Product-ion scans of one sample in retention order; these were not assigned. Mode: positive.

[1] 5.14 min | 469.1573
469.158:100 279.216:10 233.083:4 277.072:4 123.045:4 171.036:4 466.257:4 381.100:4 163.115:4 261.118:4

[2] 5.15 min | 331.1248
149.063:100 165.057:90 121.031:73 105.035:38 150.066:12 106.041:5 122.037:5 166.060:5 149.018:3

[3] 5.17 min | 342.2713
105.036:100 85.031:81 163.079:74 240.237:42 342.271:30 106.039:12 144.106:12 95.088:11 283.198:9 163.150:7

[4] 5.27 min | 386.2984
386.297:100 95.088:64 109.104:58 183.178:30 165.167:25 144.104:15 123.120:14 81.072:13 85.030:8 83.087:7

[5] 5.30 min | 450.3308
414.309:100 339.275:67 201.168:41 321.264:40 415.311:31 215.184:30 158.084:26 175.151:24 161.136:23 340.279:21

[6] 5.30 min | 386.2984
386.297:100 95.088:78 109.104:60 183.177:39 165.167:28 144.105:16 83.088:14 123.119:13 85.030:13 110.107:8

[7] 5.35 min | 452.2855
194.121:100 307.208:28 414.308:18 195.125:15 339.275:9 321.266:9 201.168:8 279.211:8 239.143:8 158.084:6

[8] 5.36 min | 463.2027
463.204:100 347.117:19 243.090:11 135.120:6 460.377:5 461.228:5 203.148:5 119.087:5 139.010:4 244.096:4

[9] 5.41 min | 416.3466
85.030:100 416.346:95 339.262:19 144.105:11 135.120:10 219.216:8 86.034:7 237.224:7 340.264:7 159.121:6

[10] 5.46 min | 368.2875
85.031:100 368.287:41 144.105:15 189.168:9 81.072:7 95.087:7 86.034:6 147.119:5 133.105:5 123.118:5

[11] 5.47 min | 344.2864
85.031:100 105.036:52 344.285:48 163.078:47 285.211:21 144.104:21 86.035:12 183.177:8 106.039:6 157.021:5

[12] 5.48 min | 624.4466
622.041:100 540.017:12 477.999:4 558.028:3 393.979:3 476.003:3 455.997:2 415.980:2 413.985:2 331.961:1

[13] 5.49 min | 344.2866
85.031:100 344.286:35 285.211:14 144.105:12 105.036:10 163.079:6 183.179:6 86.034:4 95.087:2 201.191:2

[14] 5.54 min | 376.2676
376.267:100 302.192:29 292.208:28 209.133:19 293.194:14 275.181:9 218.133:8 303.196:7 360.296:5 208.148:4

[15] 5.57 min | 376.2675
376.267:100 302.193:41 292.209:27 209.132:22 293.192:17 275.181:12 218.132:11 147.047:8 303.196:7 208.148:5

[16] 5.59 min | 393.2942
376.267:100 377.270:25 302.191:12 292.207:10 293.190:10 303.196:7 209.131:6 105.036:6 139.009:5 109.103:5

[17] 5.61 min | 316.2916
149.062:100 105.036:66 150.067:13 106.039:8 95.088:4 280.271:3 107.088:3 105.072:3 123.083:3

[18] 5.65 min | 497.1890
497.188:100 233.084:40 381.101:33 382.105:11 234.085:6 123.044:6 105.036:3 139.008:3 149.060:2 305.105:2

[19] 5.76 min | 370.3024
85.031:100 370.302:49 311.226:14 144.105:11 191.184:9 121.103:7 86.034:5 135.119:5 209.196:4 105.035:3

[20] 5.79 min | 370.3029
85.031:100 370.302:42 144.104:13 311.228:9 191.183:7 121.104:7 209.195:5 135.120:5 109.102:4 107.088:4

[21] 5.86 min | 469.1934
469.190:100 347.152:33 109.104:11 149.061:10 105.039:10 259.126:9 348.160:9 139.008:7 123.084:7 177.092:7

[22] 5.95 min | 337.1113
337.111:100 105.036:45 149.062:32 197.016:19 215.027:17 179.005:13 160.994:13 106.039:8 150.066:7 216.030:5

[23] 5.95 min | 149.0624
105.036:100 77.041:22 149.062:15 95.051:12 106.039:7 81.035:2

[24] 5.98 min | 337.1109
337.111:100 105.036:68 149.062:38 215.027:25 197.015:24 179.005:18 160.994:16 150.065:12 106.039:10 180.007:6

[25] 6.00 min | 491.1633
334.102:100 149.062:95 105.036:62 475.116:46 371.087:21 215.027:14 476.119:14 197.016:12 389.098:12 335.105:11

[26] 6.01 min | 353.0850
105.035:100 149.063:78 215.027:58 197.015:45 179.006:23 160.994:21 267.058:20 311.084:17 150.066:14 285.070:12

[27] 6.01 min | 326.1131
149.063:100 105.035:86 199.049:15 181.039:11 225.066:10 150.065:9 303.080:6 106.039:5 121.104:4 163.078:4

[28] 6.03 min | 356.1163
149.062:100 105.036:73 179.005:13 197.016:12 215.026:11 150.066:6 106.039:5 160.994:5 267.060:4 311.084:4

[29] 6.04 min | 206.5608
105.036:100 197.015:78 179.004:71 160.994:51 77.041:18 147.985:18 184.008:16 165.997:15 202.018:13 117.005:12

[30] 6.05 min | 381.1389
381.138:100 149.062:21 105.035:9 150.069:3 215.026:2 165.091:2 106.039:2 197.018:2 121.064:2 179.005:2

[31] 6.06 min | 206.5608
105.036:100 197.015:61 160.994:54 179.005:49 184.007:21 147.985:17 165.998:16 77.041:11 202.018:11 106.039:10

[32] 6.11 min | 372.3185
149.062:100 85.030:41 105.035:28 372.318:20 150.066:7 144.106:6 313.243:5 211.209:4 86.034:4 215.026:2

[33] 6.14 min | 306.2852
306.284:100 98.062:10 105.035:9 197.018:5 160.993:5 81.072:5 135.120:4 210.188:4

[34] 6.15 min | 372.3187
149.062:100 105.035:36 85.031:16 372.322:12 179.005:10 285.072:9 150.069:8 197.016:8 215.026:4 139.009:4

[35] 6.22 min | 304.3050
212.241:100 91.056:77 304.305:62 92.060:9 213.243:8 95.086:4 157.020:3 125.061:3

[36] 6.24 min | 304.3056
212.241:100 91.056:97 304.305:66 213.243:11 92.059:7 65.041:3 105.036:3 215.024:2 139.008:2 157.018:2

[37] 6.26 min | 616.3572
313.280:100 188.095:44 540.015:39 314.284:22 532.313:21 393.979:14 478.000:14 558.026:12 476.003:11 514.302:10

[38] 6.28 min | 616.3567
313.279:100 540.015:62 188.094:49 532.313:30 314.282:26 477.999:21 558.029:20 152.074:19 393.979:14 476.004:13

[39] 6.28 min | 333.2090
149.062:100 105.036:41 150.066:10 215.025:6 151.073:4 123.083:3 121.030:3 333.208:3

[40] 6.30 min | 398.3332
85.030:100 398.333:82 144.104:24 339.258:11 197.015:10 86.034:9 163.081:9 149.061:9 237.226:7 396.154:7

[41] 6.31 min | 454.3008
282.284:100 313.280:26 283.287:22 314.284:5 284.289:2 95.087:1 257.253:1

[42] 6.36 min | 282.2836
282.284:100 95.088:15 109.103:7 110.108:7 105.072:6 119.088:6 93.071:6 123.119:6 82.076:5

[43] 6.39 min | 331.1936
149.062:100 105.035:50 163.077:23 150.065:17 119.052:7 106.038:7 317.180:5 331.196:4 139.010:4 139.080:4

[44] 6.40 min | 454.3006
313.279:100 282.284:34 314.283:26 283.286:8 155.013:5 239.241:4 163.077:2 315.285:2 95.086:2 85.102:2

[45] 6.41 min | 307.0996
165.094:100 105.036:67 163.078:53 193.126:12 179.110:7 107.089:6 135.081:5 123.083:5 166.096:5 91.057:4

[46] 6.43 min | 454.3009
313.279:100 282.284:38 314.283:24 283.287:8 155.013:4 315.287:3 98.986:3 95.087:3 239.240:3 109.104:3

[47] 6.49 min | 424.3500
424.349:100 85.030:84 144.104:19 95.088:6 123.119:5 81.071:4 263.242:4 86.033:4 109.104:4 133.104:4

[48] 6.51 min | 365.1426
365.142:100 105.035:10 86.099:4 163.077:3 215.028:3 350.347:3 179.005:2 160.994:1 197.014:1 164.086:1

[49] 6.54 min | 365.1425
365.142:100 105.035:27 163.078:6 106.039:5 215.027:5 197.016:4 179.005:4 160.993:3 86.099:2 164.080:2

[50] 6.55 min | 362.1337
105.035:100 163.078:64 215.027:8 106.039:7 164.081:7 197.016:7 179.005:6 160.994:5 77.041:2 359.088:1

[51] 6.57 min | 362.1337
105.035:100 163.078:76 197.014:7 215.027:7 164.082:6 179.004:6 106.039:6 160.995:5 77.040:2

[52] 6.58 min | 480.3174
308.300:100 309.303:26 149.062:20 233.082:10 339.294:8 105.035:4 340.296:4 310.307:3 163.077:2 123.044:2

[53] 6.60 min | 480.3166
308.300:100 149.062:33 309.303:28 233.080:15 105.035:9 339.296:5 273.116:4 123.082:3 137.057:3 163.080:3

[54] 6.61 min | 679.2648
337.111:100 365.142:66 338.114:23 366.146:15 163.078:3 339.118:2 367.146:2 379.124:2 335.223:2 676.414:2

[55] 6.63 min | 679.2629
365.142:100 337.110:98 366.146:24 338.113:22 367.149:5 163.078:3 339.116:3 335.224:2 337.210:2 335.192:1

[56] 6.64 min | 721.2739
365.142:100 379.120:27 366.144:26 163.078:23 367.150:5 377.233:5 380.126:5 377.272:5 164.082:4 105.036:4

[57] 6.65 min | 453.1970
453.196:100 450.296:11 105.034:11 331.157:9 163.078:6 149.062:5 197.015:4 451.298:3 123.045:3 282.288:2

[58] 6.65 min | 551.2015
149.062:100 105.036:20 150.065:10 193.089:8 163.078:6 365.142:6 548.390:4 333.100:3 106.038:2 366.146:2

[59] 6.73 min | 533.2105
163.078:100 105.035:85 503.146:76 399.118:48 362.133:41 504.150:25 521.157:23 301.114:19 381.108:19 164.081:13

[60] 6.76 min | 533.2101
163.078:100 105.035:84 503.146:83 399.119:57 362.134:46 521.157:32 504.151:27 301.114:25 381.108:23 400.122:13

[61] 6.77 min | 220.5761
105.036:100 215.026:61 179.004:50 197.015:47 160.993:41 165.996:14 106.039:12 77.040:10 147.986:10 184.007:9

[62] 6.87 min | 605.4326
605.433:100 365.142:16 366.143:2 603.414:2 261.113:1 163.077:1 267.124:1 419.179:1 267.160:1 105.034:1

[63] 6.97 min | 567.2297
567.229:100 347.115:19 445.189:16 446.195:4 348.122:3 233.081:2 564.417:1 565.311:1 375.142:1 241.218:1

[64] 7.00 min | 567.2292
567.229:100 347.116:26 445.191:16 446.196:5 348.119:5 233.083:4 564.412:1 563.866:1 564.376:1 163.078:1

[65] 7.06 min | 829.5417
829.541:100 826.573:2 133.087:1 233.194:1 825.573:1 177.115:1 827.574:1 277.217:1 89.063:1

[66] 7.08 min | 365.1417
365.141:100 362.737:15 339.226:9 243.103:8 189.048:7 275.159:7 363.250:6 340.227:5 233.071:4 123.081:4

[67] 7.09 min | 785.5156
785.515:100 782.547:3 133.088:2 277.220:1 184.076:1 89.062:1 783.419:1 123.044:1 177.116:1 781.540:1

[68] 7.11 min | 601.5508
265.257:100 283.268:91 247.246:69 266.261:23 149.135:20 284.272:20 163.151:19 135.119:18 153.130:18 167.146:17

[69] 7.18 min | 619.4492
619.449:100 323.261:20 540.015:6 477.996:2 324.265:2 558.024:2 319.229:2 393.976:1 455.996:1 476.001:1

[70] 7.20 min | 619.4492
619.449:100 323.261:10 540.014:5 477.998:2 558.024:2 476.002:1 393.976:1 324.264:1 413.983:1 455.994:1

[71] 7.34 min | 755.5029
755.503:100 752.533:13 753.535:4 751.529:3

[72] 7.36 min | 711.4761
711.476:100 708.505:17 709.506:5 707.502:3 365.143:1 366.143:1

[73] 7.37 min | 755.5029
755.502:100 752.532:21 753.535:6 751.527:6 133.087:1 753.458:1 355.290:1 89.061:1 234.194:1 277.217:1

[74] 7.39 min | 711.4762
711.475:100 708.505:14 709.509:4 707.502:2 365.141:1 528.333:1 366.144:1 355.287:1 133.088:1

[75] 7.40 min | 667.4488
667.449:100 664.479:17 665.482:5 663.475:2 355.289:1 365.143:1 665.415:1

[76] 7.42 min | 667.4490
667.448:100 664.478:13 665.482:4 663.477:2 365.142:1 355.286:1 665.400:1

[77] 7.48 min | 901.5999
901.599:100 277.221:1 898.633:1 233.192:1 278.225:1 897.638:1

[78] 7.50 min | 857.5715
857.572:100 854.603:2 277.221:1 853.594:1 278.223:1 233.194:1 855.600:1

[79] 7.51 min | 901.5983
901.598:100 898.631:2 278.225:1 897.626:1 898.056:1 277.217:1 234.195:1 233.192:1 898.553:1

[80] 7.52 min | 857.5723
857.572:100 854.603:1 853.599:1 277.219:1 233.193:1 278.222:1

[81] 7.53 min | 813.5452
813.545:100 810.577:2 184.077:1 809.571:1 811.582:1

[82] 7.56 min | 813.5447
813.545:100 810.574:2 184.075:1

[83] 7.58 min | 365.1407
365.140:100 317.182:31 335.190:19 243.102:10 105.035:8 147.118:7 193.085:7 123.083:7 363.297:6

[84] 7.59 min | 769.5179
769.518:100 766.542:1 767.544:1

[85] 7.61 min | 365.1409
365.139:100 335.192:63 317.184:53 243.102:13 123.082:7 336.194:7 174.991:6 91.056:5 109.105:5 105.036:5

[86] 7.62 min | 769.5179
769.518:100 766.546:2 307.266:2 123.043:1 133.088:1 766.419:1 137.059:1 335.192:1 767.417:1 209.082:1

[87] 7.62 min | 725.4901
725.491:100 722.522:1 278.224:1

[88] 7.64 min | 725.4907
725.490:100 307.269:2 722.524:1 133.088:1 723.522:1 123.043:1

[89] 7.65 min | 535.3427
535.341:100 532.400:12 532.332:8 532.837:8 451.237:8 121.067:7 533.336:6 303.187:5 495.265:5 285.177:5

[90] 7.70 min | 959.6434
959.641:100 277.220:2 278.223:2 233.194:1 955.694:1 956.689:1 123.044:1 133.088:1 175.098:1 131.072:1

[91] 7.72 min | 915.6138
915.615:100 277.219:1 233.193:1 278.224:1 912.669:1 911.652:1 234.195:1

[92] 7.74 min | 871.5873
871.588:100 277.220:1 233.193:1 278.225:1 868.585:1 868.623:1

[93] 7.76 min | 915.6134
915.614:100 278.222:1 277.221:1 233.194:1 123.043:1 237.113:1 259.209:1 147.084:1 911.656:1 403.203:1

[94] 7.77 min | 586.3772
586.377:100 583.367:6 407.210:5 451.236:5 495.261:4 121.067:4 583.870:3 233.191:3 363.183:3 277.218:3

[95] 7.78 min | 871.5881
871.587:100 277.221:1 278.224:1 233.192:1 234.198:1 123.043:1

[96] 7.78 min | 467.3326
188.073:100 159.093:31 146.062:23 189.076:15 205.101:10 132.083:6 160.096:6 144.081:6 130.067:5 170.061:5

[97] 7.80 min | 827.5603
827.560:100 278.223:1 277.221:1

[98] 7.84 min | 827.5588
827.560:100 123.043:1 277.221:1 278.223:1 197.082:1 824.559:1 825.600:1 184.076:1 251.131:1 181.085:1

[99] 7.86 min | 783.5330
783.533:100 184.075:3 367.197:1 781.475:1 278.220:1 123.044:1 780.460:1 780.524:1 195.104:1

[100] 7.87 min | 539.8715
451.236:100 407.210:89 277.220:66 121.067:66 495.259:65 123.043:53 233.192:51 181.085:47 537.350:42 147.082:38

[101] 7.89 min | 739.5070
739.506:100 736.539:1 137.059:1 307.265:1 283.267:1 737.492:1 123.042:1

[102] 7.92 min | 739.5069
739.507:100 307.268:4 343.200:2 137.059:2 123.042:1 736.536:1 283.265:1 361.210:1 311.151:1 195.102:1

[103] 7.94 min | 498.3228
498.321:100 121.067:18 495.812:15 495.260:14 495.313:11 181.087:9 123.044:9 407.211:8 451.230:7 195.101:7

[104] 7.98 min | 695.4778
695.480:100 123.043:5 197.082:4 337.109:4 181.087:4 137.060:3 693.425:3 365.141:3 353.166:3 385.187:2

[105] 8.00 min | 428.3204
120.082:100 166.088:41 121.085:12 209.081:12 123.042:9 197.080:7 131.050:5 103.055:5 267.122:4 255.122:4

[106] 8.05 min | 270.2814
270.283:100 116.108:11 139.008:7 121.102:6 93.071:6

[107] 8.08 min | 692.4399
692.438:100 309.281:31 310.286:9 688.945:9 689.446:7 133.087:3 689.942:3 337.208:2 123.042:2 89.060:2

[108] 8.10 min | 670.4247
670.424:100 309.281:34 666.932:20 667.431:17 310.285:7 123.042:7 667.932:6 137.058:4 209.081:4 133.088:3

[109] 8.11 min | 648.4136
648.411:100 309.282:34 337.108:10 644.919:8 310.285:7 645.416:5 133.088:3 338.113:2 645.912:2 646.411:2

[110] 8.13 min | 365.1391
365.139:100 337.208:20 123.043:12 319.197:9 363.217:8 123.080:7 121.063:6 363.179:5 105.035:5 279.155:5

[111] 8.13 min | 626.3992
626.398:100 623.037:88 309.282:38 624.039:20 541.014:9 310.286:9 623.401:6 123.043:4 622.906:4 622.035:3

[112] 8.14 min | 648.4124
648.413:100 337.108:60 644.919:56 309.281:48 645.420:44 645.923:17 646.417:11 123.044:10 310.286:10 137.058:8

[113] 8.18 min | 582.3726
582.372:100 309.283:35 310.286:13 337.108:9 267.121:8 123.041:6 579.367:6 209.080:6 121.065:6 123.084:5

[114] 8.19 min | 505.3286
505.329:100 451.233:20 121.067:14 149.060:12 307.271:10 135.081:9 123.081:9 503.371:9 407.205:9 123.042:8

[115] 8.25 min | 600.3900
600.391:100 123.042:9 209.080:8 255.124:8 181.086:8 309.280:8 363.180:7 337.107:7 137.060:5 451.235:5

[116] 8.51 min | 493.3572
149.061:100 309.281:85 310.285:27 105.035:19 121.101:6 150.062:6 491.332:5 97.068:4 211.097:4 311.287:4

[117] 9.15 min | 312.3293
312.329:100 149.061:27 105.034:19 310.314:17 181.086:9 109.100:8 183.062:6 123.044:5 135.120:4 116.109:4

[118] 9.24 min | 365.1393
365.139:100 237.112:13 363.215:10 363.181:10 193.085:8 243.099:8 305.212:7 123.083:7 179.074:6 93.071:6

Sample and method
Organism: Homo sapiens
Acquired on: maXis
Study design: Preterm infants born to mothers with or without a history of asthma were followed in the NICU. Stool (FS) and breast milk feed (BMS) samples were profiled by untargeted LC-MS/MS to compare metabolomes between maternal asthma and control groups over the first weeks of life.
This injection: clinical group: preterm infant; method: C18 RP-UHPLC, positive mode, Bruker maXis; material: infant stool
Title: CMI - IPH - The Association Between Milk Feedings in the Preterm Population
